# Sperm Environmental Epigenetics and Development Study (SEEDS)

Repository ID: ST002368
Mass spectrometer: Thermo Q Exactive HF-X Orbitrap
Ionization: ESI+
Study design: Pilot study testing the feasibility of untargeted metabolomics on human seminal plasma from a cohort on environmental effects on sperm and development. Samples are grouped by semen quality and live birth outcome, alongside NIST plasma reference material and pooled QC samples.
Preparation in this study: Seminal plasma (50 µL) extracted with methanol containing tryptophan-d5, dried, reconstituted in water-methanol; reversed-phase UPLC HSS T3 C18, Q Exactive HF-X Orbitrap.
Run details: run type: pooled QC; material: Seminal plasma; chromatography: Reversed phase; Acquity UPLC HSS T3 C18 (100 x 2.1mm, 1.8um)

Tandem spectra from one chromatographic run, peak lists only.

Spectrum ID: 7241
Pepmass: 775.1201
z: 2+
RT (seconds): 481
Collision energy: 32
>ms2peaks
110.0715,10000
120.0808,4790
129.1027,3865
775.1172,2900
136.0755,2664
770.8602,1694
195.0867,1570
379.2010,1453
770.5975,1301
245.0764,1138

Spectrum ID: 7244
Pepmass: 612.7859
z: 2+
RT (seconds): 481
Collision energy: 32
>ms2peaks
86.0965,10000
110.0715,8164
120.0810,6460
129.1024,5947
136.0758,4360
116.0708,2018
673.3051,1938
195.0872,1918
695.3420,1554
102.0552,1410

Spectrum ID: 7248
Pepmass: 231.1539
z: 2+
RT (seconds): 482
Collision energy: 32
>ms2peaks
217.0754,10000
222.1499,8813
213.1434,6885
84.0808,6528
217.0330,6133
84.9598,4170
199.0642,3875
199.0222,3145
235.0855,3083
203.0164,3037

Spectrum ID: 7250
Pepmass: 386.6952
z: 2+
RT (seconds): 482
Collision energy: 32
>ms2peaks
86.0961,10000
132.1028,4526
333.0719,3567
148.3366,2896
85.3101,2852
106.3821,2739
65.2882,2695

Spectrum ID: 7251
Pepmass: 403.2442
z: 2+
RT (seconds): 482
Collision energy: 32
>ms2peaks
403.2457,10000
84.0809,4805
129.1022,2385
446.3009,2228
110.0715,1152
130.0869,1014
428.2912,981
531.3169,667
147.1130,649
376.7185,635

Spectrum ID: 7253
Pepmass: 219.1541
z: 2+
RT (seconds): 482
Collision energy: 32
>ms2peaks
205.0121,10000
139.0995,3665
187.0014,3408
153.0966,1884
173.0487,1583
201.0470,1429
190.9951,1405
191.0586,1075
210.1507,1029
161.0099,981

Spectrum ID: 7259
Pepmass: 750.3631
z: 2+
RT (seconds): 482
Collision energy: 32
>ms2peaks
110.0716,10000
129.1024,4309
120.0809,3127
136.0755,2915
744.3858,1335
245.0774,1196
743.8811,1167
249.0970,1021
800.9230,1006
694.8510,984

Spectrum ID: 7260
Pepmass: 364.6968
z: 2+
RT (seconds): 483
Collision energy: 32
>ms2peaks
110.0721,10000
336.9310,9620
347.1830,8585
195.0881,8034
302.7709,6217
136.0756,6132
376.1622,4267
299.2026,3999
335.9822,3864
346.6978,3691

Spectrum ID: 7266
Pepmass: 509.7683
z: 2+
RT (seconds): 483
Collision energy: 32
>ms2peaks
110.0713,10000
315.1970,4404
86.0968,3838
452.2250,2847
509.7672,2573
668.3126,2556
284.1355,2255
129.1033,2034
333.2038,1873
501.2594,1664

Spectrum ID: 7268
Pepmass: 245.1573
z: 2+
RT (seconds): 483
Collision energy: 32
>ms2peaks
236.1520,10000
70.0653,3787
183.9124,3728
114.1030,2825
81.0701,2202
260.2012,2167
236.6536,2090
120.0813,2050
165.1031,2050
217.9530,1992

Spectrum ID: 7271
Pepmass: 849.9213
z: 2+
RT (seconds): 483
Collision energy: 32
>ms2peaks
120.0807,10000
666.3184,9582
129.1021,7850
136.0751,5700
765.3868,4735
503.2538,4174
147.0765,3946
245.0762,3804
389.2076,3705
226.1190,3595

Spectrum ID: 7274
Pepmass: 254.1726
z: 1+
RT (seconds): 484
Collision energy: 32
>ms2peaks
254.1735,10000
240.9394,586
84.9599,415
182.1993,212

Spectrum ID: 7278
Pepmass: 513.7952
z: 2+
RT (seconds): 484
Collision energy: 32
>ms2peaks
513.7957,10000
129.1023,5889
84.0808,3774
204.1344,2720
197.1288,1248
240.1341,1243
102.0550,1221
130.0865,1094
315.1666,1093
86.0965,1041

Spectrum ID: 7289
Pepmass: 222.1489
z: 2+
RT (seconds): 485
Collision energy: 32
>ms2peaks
225.0432,10000
227.0224,1152
207.0335,418
209.0117,269
224.9913,267
161.9622,235
105.9354,179
204.1063,163
207.9665,162
403.0425,147

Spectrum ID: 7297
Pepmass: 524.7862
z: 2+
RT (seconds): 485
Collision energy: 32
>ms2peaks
524.7867,10000
129.1024,2303
84.0808,1252
197.1298,594
240.1350,557
86.0964,551
567.3173,497
204.1335,474
102.0547,432
515.7812,416

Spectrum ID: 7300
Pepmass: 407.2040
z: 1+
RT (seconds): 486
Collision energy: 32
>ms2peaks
407.2041,10000
389.1919,513
336.2429,61
292.1517,53

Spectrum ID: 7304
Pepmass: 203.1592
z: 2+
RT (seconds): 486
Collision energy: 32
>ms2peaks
129.1389,10000
112.1123,5166
188.9989,1008
84.9597,769
84.0812,444
194.1553,395
170.9922,357
157.1028,296
72.0811,273
156.9622,271

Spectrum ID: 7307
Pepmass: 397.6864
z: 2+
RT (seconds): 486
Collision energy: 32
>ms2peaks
120.0809,10000
86.0965,3799
129.1026,3210
84.0808,2307
165.1025,1428
204.1354,1335
458.2800,1305
513.7969,1072
84.0447,978
276.1343,970

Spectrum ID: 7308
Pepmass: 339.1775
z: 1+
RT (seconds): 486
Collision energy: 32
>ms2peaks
339.1789,10000
321.1691,1493
84.0810,1155
110.0724,603
304.9372,396

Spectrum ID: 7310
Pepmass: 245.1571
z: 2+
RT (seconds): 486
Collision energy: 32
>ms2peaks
245.1578,10000
236.1524,5234
183.9136,2527
70.0652,2219
227.1453,2103
236.6536,1647
145.0642,1503
171.0798,1388
114.1028,1356
120.0808,1260

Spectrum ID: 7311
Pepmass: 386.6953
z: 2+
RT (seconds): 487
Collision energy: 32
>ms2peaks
86.0961,10000
132.1015,4591
84.0443,3585
368.1505,2914
338.1422,1735
302.7807,1632
141.0639,1484
202.5800,1479
251.8813,1422
66.4524,1411

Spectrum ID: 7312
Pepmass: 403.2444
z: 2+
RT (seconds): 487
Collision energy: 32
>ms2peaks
403.2463,10000
84.0807,4463
129.1022,2306
446.3040,1823
110.0719,1158
428.2925,1038
130.0864,890
147.1126,809
531.3186,624
376.7218,614

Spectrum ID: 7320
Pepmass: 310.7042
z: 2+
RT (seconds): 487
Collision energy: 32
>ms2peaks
310.7049,10000
110.0710,9014
84.0806,7939
301.7009,6147
292.6944,5005
296.9180,4910
264.8764,3335
280.0927,3237
284.8826,2903
208.8832,2800

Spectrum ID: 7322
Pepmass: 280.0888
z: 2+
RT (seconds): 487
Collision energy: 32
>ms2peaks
280.0889,10000
84.0445,4062
136.0757,2856
86.0965,2006
247.1070,1980
206.0693,1384
224.5727,1340
286.0586,1285
221.0195,1025
448.1309,989

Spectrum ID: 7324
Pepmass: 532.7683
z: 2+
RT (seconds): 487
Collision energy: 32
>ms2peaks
532.7682,10000
110.0714,9844
86.0965,7051
136.0757,6377
84.0444,5078
74.0603,3787
84.0811,3433
523.7593,1930
129.1022,1746
120.0814,1605

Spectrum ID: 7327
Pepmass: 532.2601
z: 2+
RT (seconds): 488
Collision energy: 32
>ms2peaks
110.0710,10000
136.0749,5732
86.0966,4990
84.0443,4329
74.0601,3066
84.0809,2457
165.0542,2185
523.7573,1719
182.0816,1691
201.1242,1440

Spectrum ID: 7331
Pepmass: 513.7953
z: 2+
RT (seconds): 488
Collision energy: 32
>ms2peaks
513.7966,10000
129.1024,4506
84.0809,2890
204.1345,2298
398.1967,2284
240.1331,1060
102.0553,1044
197.1292,934
86.0965,914
315.1693,894

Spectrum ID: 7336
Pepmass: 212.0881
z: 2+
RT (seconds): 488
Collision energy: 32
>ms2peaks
159.9825,10000
145.9672,9204
177.9934,7905
127.9567,7852
195.0775,6680
166.0877,6348
203.0828,6343
194.0781,5181
181.0893,4692
163.9769,4463

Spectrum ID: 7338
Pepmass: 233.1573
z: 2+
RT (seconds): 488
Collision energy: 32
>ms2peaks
153.1023,10000
201.0460,5425
167.0996,3911
233.1609,3452
173.0488,3306
219.0225,2708
224.1519,2288
175.1183,2120
131.0861,1819
155.0385,1456

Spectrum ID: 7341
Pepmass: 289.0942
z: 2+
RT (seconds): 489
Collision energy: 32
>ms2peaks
280.0901,10000
271.1693,4165
84.0445,2107
227.6558,1945
169.1009,1907
242.9299,1752
243.1777,1670
280.5888,1484
213.1259,1366
183.1162,1323

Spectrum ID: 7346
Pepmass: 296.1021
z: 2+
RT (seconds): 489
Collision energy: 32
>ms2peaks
280.0891,10000
280.5906,2656
84.0445,2307
136.0759,1409
247.1070,1013
86.0968,977
224.5735,875
286.0619,725
289.0958,705
299.0606,668

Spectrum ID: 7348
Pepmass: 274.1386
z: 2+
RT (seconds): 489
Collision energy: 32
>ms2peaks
85.0285,10000
525.2857,2803
215.1273,2273
60.0810,1027
274.1407,730
260.9012,697
526.2889,633
113.0961,561
121.0289,525
259.9015,429

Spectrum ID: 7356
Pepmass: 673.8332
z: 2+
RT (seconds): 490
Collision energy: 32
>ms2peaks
469.1935,10000
356.1088,6245
666.3206,6025
582.2775,5688
129.1024,5381
136.0758,3784
765.3890,3430
441.1980,3120
243.1423,2878
102.0551,2610

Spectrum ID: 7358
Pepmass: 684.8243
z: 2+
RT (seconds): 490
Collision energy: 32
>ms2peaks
684.8268,10000
787.3735,1273
688.3024,1113
356.1092,1105
469.1935,1083
102.0552,880
900.4578,825
130.0500,743
227.0667,681
676.3096,580

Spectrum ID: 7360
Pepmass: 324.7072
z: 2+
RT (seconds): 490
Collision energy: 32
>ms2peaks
315.7026,10000
306.6974,7388
324.7071,6895
307.1986,3066
316.2056,2998
292.7001,2634
110.0718,2312
175.1188,1750
112.0870,1578
156.0773,1533

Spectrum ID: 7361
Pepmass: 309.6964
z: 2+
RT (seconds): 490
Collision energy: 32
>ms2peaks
110.0716,10000
208.8845,8834
309.6948,8462
250.1146,8152
262.8964,7338
300.6913,6238
84.0813,5417
218.8715,5114
190.8740,5066
301.1914,3869

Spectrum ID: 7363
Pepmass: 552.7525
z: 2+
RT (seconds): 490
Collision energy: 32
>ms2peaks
201.1244,10000
86.0966,8994
110.0723,6187
713.3647,4275
129.1027,3262
84.0445,3223
136.0758,2886
188.0699,2421
202.1269,2262
120.0807,2236

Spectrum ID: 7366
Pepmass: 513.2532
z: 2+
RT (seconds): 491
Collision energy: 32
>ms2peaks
110.0715,10000
86.0967,9964
136.0757,5649
129.1028,3552
536.7458,3140
84.0804,3087
506.5849,2425
201.1266,2347
120.0804,2271
84.0439,1728

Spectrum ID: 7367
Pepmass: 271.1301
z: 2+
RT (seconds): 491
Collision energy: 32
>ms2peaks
256.9073,10000
257.0469,7060
239.0367,5810
257.9063,5107
200.9180,4616
228.9142,3628
253.1566,3232
95.0857,3199
302.7898,3027
203.8865,2704

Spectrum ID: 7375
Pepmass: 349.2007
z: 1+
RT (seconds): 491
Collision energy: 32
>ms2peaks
331.1901,10000
86.0962,7818
302.7914,4602
313.1777,4192
215.9352,3994
295.1690,3925
251.1421,2951

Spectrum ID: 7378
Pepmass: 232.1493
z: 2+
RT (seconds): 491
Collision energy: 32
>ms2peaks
232.1511,10000
152.0953,7661
209.1466,6426
183.9133,3496
166.0931,2913
132.0787,2194
209.6474,2131
114.1022,2091
217.9553,1951
85.0285,1871

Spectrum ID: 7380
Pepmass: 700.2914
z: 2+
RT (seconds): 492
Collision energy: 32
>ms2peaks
201.1238,10000
852.1306,8633
851.7939,8389
110.0715,6030
852.4658,5371
101.0711,4495
462.2965,4048
132.1022,4004
851.4571,3909
649.2798,3540

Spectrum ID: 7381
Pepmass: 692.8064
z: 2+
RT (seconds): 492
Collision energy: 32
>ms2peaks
692.8154,10000
110.0715,1808
120.0811,1710
684.2994,1385
909.4449,1090
129.1025,908
233.1648,686
136.0754,624
562.7490,624
620.2705,619

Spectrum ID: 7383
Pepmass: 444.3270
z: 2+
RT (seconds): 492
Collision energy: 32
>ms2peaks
435.3222,10000
435.8221,3994
112.1121,3650
426.3191,2849
444.3211,1963
426.8109,1794
84.0806,1649
417.8099,1428
417.3102,1414
408.7947,1053

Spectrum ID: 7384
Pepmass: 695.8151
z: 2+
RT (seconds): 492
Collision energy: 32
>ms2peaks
695.8177,10000
129.1023,1824
110.0715,1788
136.0754,1254
687.3201,712
631.7801,559
685.8161,555
201.1244,526
686.3284,478
846.1184,442

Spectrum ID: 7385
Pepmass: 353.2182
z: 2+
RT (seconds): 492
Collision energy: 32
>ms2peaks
353.2209,10000
344.2141,5059
110.0709,3120
185.1040,1785
232.1406,1642
314.6924,1251
344.7168,1224
81.0703,548

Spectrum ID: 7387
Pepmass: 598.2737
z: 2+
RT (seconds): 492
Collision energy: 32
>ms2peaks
110.0714,10000
86.0965,8286
120.0807,5854
84.0443,5220
136.0761,4670
129.1022,3359
84.0809,2627
101.0707,1220
266.1261,1108
302.8244,1044

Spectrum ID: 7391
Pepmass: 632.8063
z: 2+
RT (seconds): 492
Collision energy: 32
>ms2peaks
110.0715,10000
513.7305,5083
619.8057,3569
570.2684,2979
514.2300,2786
620.3070,1953
570.7742,1774
269.1609,1091
266.1236,1080
101.0709,1024

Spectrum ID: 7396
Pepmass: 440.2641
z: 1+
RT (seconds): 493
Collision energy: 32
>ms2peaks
440.2642,10000
84.0812,2201
86.0965,1918
129.1033,1605
110.0715,1566
302.7928,1049
324.1836,987
422.2417,858
84.0453,759
88.0396,674

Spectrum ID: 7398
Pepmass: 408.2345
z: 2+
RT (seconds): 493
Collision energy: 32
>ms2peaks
86.0964,10000
132.1020,3137
84.0444,2228
101.0710,1092
571.2864,819
171.1128,630
245.1869,583
129.0659,559
286.1441,540
230.6296,490

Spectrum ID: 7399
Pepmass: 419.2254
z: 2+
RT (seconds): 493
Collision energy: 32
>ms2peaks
86.0964,10000
724.3608,2441
132.1020,1030
171.1127,1022
667.3408,898
593.2657,709
419.2247,678
498.1904,668
339.6808,662
725.3621,646

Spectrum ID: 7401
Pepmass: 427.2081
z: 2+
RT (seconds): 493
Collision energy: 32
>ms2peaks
427.2083,10000
370.6657,5498
314.1236,3364
86.0964,3062
291.1210,2069
305.1187,1862
347.6632,1625
227.0918,1556
371.1671,1312
291.6162,1156

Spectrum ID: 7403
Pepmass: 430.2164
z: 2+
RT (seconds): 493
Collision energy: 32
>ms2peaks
430.2169,10000
86.0965,3977
837.4467,2019
373.6736,829
838.4567,681
724.3599,643
354.6648,580
611.2698,562
421.1857,374
364.6517,355

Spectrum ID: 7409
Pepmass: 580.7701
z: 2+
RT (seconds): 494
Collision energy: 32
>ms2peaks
120.0813,10000
640.2814,5645
850.4189,3223
267.1335,2454
369.1683,1687
249.1240,1476
411.7148,1450
684.2668,1449
822.4211,1365
641.2768,1228

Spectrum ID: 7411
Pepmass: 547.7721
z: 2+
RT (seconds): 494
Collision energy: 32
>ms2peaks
136.0755,10000
133.0608,5249
110.0715,4175
86.0963,2715
296.1240,2617
182.0808,2122
84.0444,2119
129.1028,2026
530.2612,1737
120.0814,1674

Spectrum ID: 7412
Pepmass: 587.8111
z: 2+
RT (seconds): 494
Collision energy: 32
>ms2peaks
587.8119,10000
84.0809,1913
120.0809,1797
129.1025,1578
110.0714,1296
231.1132,1135
460.2805,1128
84.0446,695
130.0870,669
147.1125,651

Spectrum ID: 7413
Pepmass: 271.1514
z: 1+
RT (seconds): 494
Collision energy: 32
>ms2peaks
256.9067,10000
200.9174,7284
84.9601,7043
228.9109,4768
218.9322,3492
80.0581,2770
70.9989,2547

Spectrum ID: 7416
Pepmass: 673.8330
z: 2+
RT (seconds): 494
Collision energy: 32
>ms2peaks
110.0715,10000
469.1911,8218
129.1024,5894
356.1115,5562
136.0755,5449
666.3099,5376
582.2792,5151
765.3780,3696
147.0766,3281
120.0809,3086

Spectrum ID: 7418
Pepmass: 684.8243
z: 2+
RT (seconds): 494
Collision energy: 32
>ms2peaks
666.3565,10000
667.3472,6847
571.2850,5301
649.3339,5004
101.0708,4622
656.3690,4190
639.3444,3828
216.0977,3764
110.0712,3498
198.0877,3258

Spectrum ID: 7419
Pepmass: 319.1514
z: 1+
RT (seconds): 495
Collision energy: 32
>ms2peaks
319.1518,10000
218.8672,825
220.8861,750
202.8738,529
301.1424,271
304.9440,227
86.0958,217
156.0780,156
219.8725,139
110.0702,133
